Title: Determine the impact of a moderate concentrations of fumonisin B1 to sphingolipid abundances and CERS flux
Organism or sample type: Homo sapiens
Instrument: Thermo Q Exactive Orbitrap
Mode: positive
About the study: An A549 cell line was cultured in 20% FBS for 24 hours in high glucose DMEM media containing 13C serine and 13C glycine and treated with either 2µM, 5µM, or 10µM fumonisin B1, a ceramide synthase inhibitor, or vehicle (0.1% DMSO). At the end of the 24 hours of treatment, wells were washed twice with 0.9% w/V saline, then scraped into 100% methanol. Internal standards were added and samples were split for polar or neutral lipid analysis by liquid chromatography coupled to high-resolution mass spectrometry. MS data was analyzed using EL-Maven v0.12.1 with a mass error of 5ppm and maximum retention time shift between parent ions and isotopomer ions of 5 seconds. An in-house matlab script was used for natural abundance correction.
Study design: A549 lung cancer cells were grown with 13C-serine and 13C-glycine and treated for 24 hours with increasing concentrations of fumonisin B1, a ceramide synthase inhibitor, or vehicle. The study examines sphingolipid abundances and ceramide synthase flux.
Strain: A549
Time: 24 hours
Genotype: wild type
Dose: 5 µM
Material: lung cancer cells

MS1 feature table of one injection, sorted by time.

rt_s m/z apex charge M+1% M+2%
85 403.817 1.8e5 - - -
86 664.529 2.1e5 - - -
86 544.617 2.0e5 - - -
86 401.820 1.5e5 - - -
86 606.570 5.2e5 - - -
86 608.567 4.8e5 - - -
86 494.647 2.7e5 - - -
86 444.674 2.3e5 - - -
86 654.659 1.8e5 - - -
86 502.632 1.4e5 - - -
87 448.668 5.3e5 - - -
87 480.783 4.6e5 - - -
87 386.715 3.1e5 - - -
87 562.588 2.2e5 - - -
87 570.659 1.8e5 - - -
87 378.729 1.6e5 - - -
87 628.617 1.5e5 - - -
87 461.776 1.5e5 - - -
87 668.523 1.4e5 - - -
87 278.868 1.3e6 - - -
87 394.786 5.6e5 - - -
87 454.741 5.4e5 - - -
87 282.862 4.5e5 - - -
87 232.154 4.0e5 - - -
87 512.700 3.6e5 - - -
87 552.605 2.3e5 - - -
87 566.582 2.2e5 - - -
87 630.614 1.8e5 - - -
88 222.907 1.2e6 - - -
88 336.827 6.8e5 - - -
88 390.709 5.2e5 - - -
88 456.738 4.1e5 - - -
88 340.821 4.0e5 - - -
88 558.792 3.3e5 - - -
88 564.585 2.8e5 - - -
88 241.068 2.1e5 - - -
88 622.544 2.1e5 - - -
88 678.703 2.0e5 - - -
88 224.904 2.0e5 - - -
88 280.865 1.4e6 - - -
88 325.126 1.3e6 1 14 -
88 220.910 1.3e6 - - -
88 420.827 1.2e6 - - -
88 360.871 1.2e6 - - -
88 338.824 9.7e5 - - -
88 272.795 6.4e5 - - -
88 230.938 5.6e5 - - -
88 446.671 5.0e5 - - -
88 270.797 4.4e5 - - -
88 504.827 4.0e5 - - -
88 506.627 3.7e5 - - -
88 504.629 3.7e5 - - -
88 330.753 3.6e5 - - -
88 508.624 3.1e5 - - -
88 274.792 3.0e5 - - -
88 450.665 2.9e5 - - -
88 452.744 2.7e5 - - -
88 397.147 2.2e5 - - -
88 666.526 2.2e5 - - -
88 328.756 2.2e5 - - -
88 624.541 2.1e5 - - -
88 392.706 2.1e5 - - -
88 472.712 2.1e5 - - -
88 261.131 2.1e5 - - -
88 572.656 2.0e5 - - -
88 287.900 1.9e5 - - -
88 458.735 1.8e5 - - -
88 510.703 1.7e5 - - -
88 610.677 1.7e5 - - -
88 246.170 1.7e5 - - -
88 306.907 1.7e5 - - -
88 232.935 1.6e5 - - -
88 573.252 1.6e5 - - -
88 248.999 1.6e5 - - -
88 734.665 1.5e5 - - -
88 620.547 1.5e5 - - -
88 574.653 1.4e5 - - -
89 396.783 8.6e5 - - -
89 476.789 4.1e5 - - -
89 514.697 3.1e5 - - -
89 620.745 3.0e5 - - -
89 594.703 2.8e5 - - -
89 332.750 2.8e5 - - -
89 596.700 2.6e5 - - -
89 410.759 2.1e5 - - -
89 516.694 1.8e5 - - -
89 400.777 1.7e5 - - -
89 502.830 7.7e5 - - -
89 388.712 6.3e5 - - -
89 500.833 6.2e5 - - -
89 422.824 5.5e5 - - -
89 536.745 5.1e5 - - -
89 446.869 4.1e5 - - -
89 538.742 3.8e5 - - -
89 618.748 3.7e5 - - -
89 412.757 3.3e5 - - -
89 534.748 2.5e5 - - -
89 676.706 2.4e5 - - -
89 640.795 2.2e5 - - -
89 652.662 1.8e5 - - -
89 540.738 1.6e5 - - -
89 468.718 1.5e5 - - -
89 482.780 1.5e5 - - -
90 304.910 1.1e6 - - -
90 362.868 1.1e6 - - -
90 418.830 9.2e5 - - -
90 478.786 6.4e5 - - -
90 398.780 5.1e5 - - -
90 294.842 3.3e5 - - -
90 274.964 2.5e5 - - -
90 552.719 2.0e5 - - -
90 528.674 1.7e5 - - -
90 306.957 1.6e5 - - -
90 530.671 1.4e5 - - -
90 496.757 1.9e5 - - -
90 612.674 1.6e5 - - -
90 736.662 1.5e5 - - -
91 562.786 3.4e5 - - -
91 494.760 3.0e5 - - -
91 354.798 2.9e5 - - -
91 352.801 2.2e5 - - -
91 616.751 2.0e5 - - -
91 247.954 1.9e5 - - -
91 348.013 1.7e5 - - -
91 287.939 1.6e5 - - -
91 642.792 4.0e5 - - -
91 586.830 2.7e5 - - -
91 492.763 1.9e5 - - -
92 236.884 7.8e5 - - -
92 436.801 4.6e5 - - -
92 376.845 3.7e5 - - -
92 296.839 3.1e5 - - -
92 414.754 2.2e5 - - -
92 658.766 2.1e5 - - -
92 722.798 1.7e5 - - -
92 302.913 1.6e6 - - -
92 444.872 1.3e6 1 7 -
92 584.833 5.7e5 - - -
92 238.881 5.6e5 - - -
92 560.789 5.5e5 - - -
92 576.763 2.6e5 - - -
92 700.751 2.6e5 - - -
92 438.798 2.3e5 - - -
93 364.865 3.4e5 - - -
93 698.754 1.5e5 - - -
93 442.875 1.4e6 - - -
93 434.804 3.3e5 - - -
93 528.872 2.5e5 - - -
93 470.715 2.1e5 - - -
93 660.763 1.9e5 - - -
93 554.716 1.8e5 - - -
93 578.760 1.6e5 - - -
94 526.875 7.9e5 - - -
94 666.837 4.1e5 - - -
94 320.884 3.3e5 - - -
94 702.748 2.2e5 - - -
94 388.910 2.1e5 - - -
94 634.722 1.9e5 - - -
94 582.837 4.5e5 - - -
94 540.852 3.5e5 - - -
94 724.795 2.8e5 - - -
94 644.789 2.6e5 - - -
94 726.792 2.1e5 - - -
94 309.948 1.8e5 - - -
94 370.900 1.6e5 - - -
94 636.719 1.5e5 - - -
94 716.725 1.5e5 - - -
94 225.035 1.5e5 - - -
95 524.878 8.4e5 - - -
95 516.807 2.7e5 - - -
95 748.840 2.3e5 - - -
95 574.766 1.6e5 - - -
96 328.954 6.8e5 - - -
96 606.881 5.9e5 1 15 -
96 460.846 5.3e5 - - -
96 458.849 4.9e5 - - -
96 318.887 4.9e5 - - -
96 378.842 3.9e5 - - -
96 518.804 3.7e5 - - -
96 664.840 3.1e5 - - -
96 598.810 2.1e5 - - -
96 470.913 1.9e5 - - -
96 520.802 1.9e5 - - -
96 462.843 1.8e5 - - -
96 331.002 1.5e5 - - -
96 544.846 1.5e5 - - -
97 468.916 1.2e6 - - -
97 550.919 6.7e5 - - -
97 402.887 4.9e5 - - -
97 542.849 3.8e5 - - -
97 600.808 2.9e5 - - -
97 682.811 2.4e5 - - -
97 221.042 2.2e5 - - -
97 425.958 2.1e5 - - -
97 452.903 1.8e5 - - -
97 602.805 1.6e5 - - -
97 740.769 1.6e5 - - -
98 690.881 3.6e5 - - -
98 400.890 7.4e5 - - -
98 630.925 7.2e5 - - -
98 285.996 7.2e5 - - -
98 484.890 4.8e5 - - -
98 668.833 1.9e5 - - -
98 246.912 1.8e5 - - -
99 608.878 5.7e5 1 11 31
99 566.893 3.5e5 - - -
99 746.843 2.1e5 - - -
99 316.028 1.8e5 - - -
99 403.910 1.8e5 - - -
99 252.857 1.5e5 - - -
99 343.954 1.5e5 - - -
99 548.922 1.2e6 - - -
99 410.957 1.2e6 1 9 -
99 482.893 7.0e5 - - -
99 632.922 4.6e5 1 17 -
99 264.014 3.6e5 - - -
99 491.967 3.4e5 - - -
99 246.095 2.0e5 - - -
99 401.913 2.0e5 - - -
99 296.009 2.0e5 - - -
100 492.961 9.5e5 - - -
100 299.009 5.9e5 - - -
100 646.899 3.2e5 - - -
100 622.855 2.8e5 - - -
100 287.993 2.1e5 - - -
100 680.813 1.5e5 - - -
100 706.855 1.9e5 - - -
101 476.948 2.8e5 - - -
101 394.945 2.7e5 - - -
101 506.938 1.0e6 - - -
101 624.852 3.1e5 - - -
101 344.928 2.7e5 - - -
102 424.934 1.2e6 1 8 36
102 296.066 1.2e6 1 10 7
102 654.970 9.2e5 1 17 -
102 362.095 8.4e5 1 10 -
102 340.072 5.4e5 - - -
102 688.884 3.8e5 - - -
102 333.992 2.3e5 - - -
102 704.858 1.8e5 - - -
102 389.041 1.5e5 - - -
102 342.931 7.3e5 - - -
102 736.973 5.5e5 1 20 34
102 712.928 4.4e5 1 25 58
102 326.056 2.0e5 - - -
102 532.005 1.8e5 - - -
102 314.983 1.7e5 - - -
102 298.025 1.4e5 - - -
103 572.967 1.8e6 - - -
103 728.902 1.9e5 - - -
103 498.867 1.5e5 - - -
103 276.902 5.7e5 - - -
103 564.896 4.4e5 - - -
103 450.002 3.0e5 - - -
103 355.046 2.8e5 1 34 -
103 278.899 2.5e5 - - -
104 434.008 1.2e6 1 19 -
104 516.012 9.7e5 - - -
104 574.963 5.6e5 1 16 -
104 670.944 3.4e5 - - -
104 508.935 3.3e5 - - -
104 556.050 2.4e5 - - -
104 367.999 2.1e5 - - -
104 440.908 1.7e5 - - -
104 266.011 1.6e5 - - -
104 374.056 1.6e5 - - -
104 444.098 1.5e5 - - -
104 730.900 1.5e5 - - -
104 679.014 1.5e6 1 21 -
104 582.996 3.7e5 - - -
104 694.988 3.5e5 - - -
104 573.970 2.4e5 - - -
104 648.896 2.1e5 - - -
104 664.999 2.1e5 - - -
104 558.951 1.9e5 - - -
104 516.966 1.7e5 - - -
105 500.992 6.7e5 - - -
105 656.966 2.8e5 - - -
105 530.982 1.4e6 1 13 8
105 590.938 2.2e5 - - -
105 241.105 1.6e5 - - -
105 504.078 1.5e5 - - -
106 310.040 1.1e6 1 7 -
106 228.037 8.2e5 - - -
106 612.985 6.9e5 1 14 -
106 588.941 6.4e5 - - -
106 392.043 5.0e5 1 11 -
106 300.946 4.8e5 - - -
106 474.047 4.6e5 1 15 -
106 270.956 3.8e5 - - -
106 517.013 2.2e5 - - -
106 311.110 2.1e5 - - -
106 672.941 1.6e5 - - -
107 464.953 2.6e5 - - -
107 326.014 1.5e5 - - -
108 418.989 8.3e5 - - -
108 336.986 5.6e5 - - -
108 286.970 4.4e5 - - -
108 546.956 1.7e5 - - -
108 434.963 2.1e5 - - -
108 327.084 1.8e5 - - -
109 285.976 4.5e5 - - -
109 531.003 1.9e5 - - -
109 352.960 1.8e5 - - -
110 295.115 1.3e6 1 12 -
110 311.089 1.3e6 - - -
110 283.115 7.2e5 - - -
110 299.089 4.8e5 1 16 -
110 353.157 4.8e5 1 18 -
110 369.131 3.9e5 - - -
110 325.105 3.7e5 - - -
110 382.949 3.0e5 - - -
110 292.960 2.5e5 - - -
110 269.099 2.4e5 - - -
110 448.999 1.6e5 - - -
110 301.970 1.5e5 - - -
110 265.105 4.5e5 - - -
110 226.988 4.5e5 - - -
110 225.110 1.9e5 - - -
111 309.131 4.2e5 1 18 -
112 251.089 1.7e5 - - -
112 225.073 2.6e5 - - -
112 337.105 1.7e5 - - -
112 312.092 1.5e5 - - -
113 253.105 6.3e5 - - -
113 290.160 3.7e5 - - -
113 285.110 1.7e5 - - -
113 285.073 1.6e5 - - -
113 242.962 1.4e5 - - -
113 271.115 3.6e5 - - -
113 283.151 2.0e5 - - -
113 307.115 1.8e5 - - -
114 321.131 2.2e5 - - -
115 267.121 5.5e5 - - -
115 293.079 3.0e5 - - -
115 279.120 9.6e5 - - -
115 295.094 6.8e5 1 12 -
115 297.131 5.2e5 1 13 -
115 313.105 4.2e5 - - -
115 357.131 3.8e5 1 18 -
115 293.136 3.2e5 - - -
115 283.094 2.7e5 - - -
115 355.173 2.6e5 - - -
115 249.110 2.4e5 - - -
115 307.094 2.3e5 - - -
115 309.110 2.1e5 - - -
115 281.079 2.1e5 - - -
115 287.089 2.0e5 - - -
115 337.126 2.0e5 - - -
115 371.147 1.9e5 - - -
115 297.074 1.5e5 - - -
116 341.157 3.5e5 - - -
116 281.100 2.7e5 - - -
117 277.105 4.2e5 - - -
117 345.131 2.2e5 - - -
117 351.142 2.1e5 - - -
117 637.149 1.5e5 - - -
117 291.120 3.1e5 - - -
118 313.162 1.8e5 - - -
118 353.100 1.5e5 - - -
119 269.135 4.6e5 - - -
119 272.149 1.9e5 - - -
120 301.105 1.8e5 - - -
120 344.985 1.5e5 - - -
121 288.075 1.8e5 - - -
121 262.982 1.6e5 - - -
122 274.165 4.2e5 - - -
122 329.157 2.0e5 - - -
122 365.157 1.6e5 - - -
122 285.131 3.0e5 1 15 -
122 255.063 1.7e5 - - -
124 239.089 6.3e5 1 10 -
124 237.110 3.0e5 1 13 -
124 297.110 1.6e5 - - -
124 292.176 1.5e5 - - -
125 639.155 1.8e5 - - -
125 337.162 4.7e5 1 15 -
125 242.917 3.4e5 - - -
125 251.125 3.2e5 - - -
125 353.136 2.8e5 - - -
125 269.078 1.9e5 - - -
125 261.110 1.5e5 - - -
128 339.178 1.5e5 - - -
130 265.141 1.6e5 - - -
131 281.136 2.9e5 - - -
131 327.178 2.1e5 1 16 -
131 615.167 1.7e5 - - -
131 263.126 2.6e5 1 14 -
131 617.173 2.3e5 - - -
131 341.100 1.8e5 - - -
136 295.152 4.5e5 - - -
136 220.935 2.2e5 - - -
136 335.147 1.9e5 - - -
136 341.136 1.8e5 - - -
136 258.170 1.7e5 - - -
137 397.163 1.7e5 - - -
138 339.121 5.3e5 1 14 -
138 325.162 3.2e5 - - -
141 381.189 2.8e5 - - -
141 311.126 1.4e5 - - -
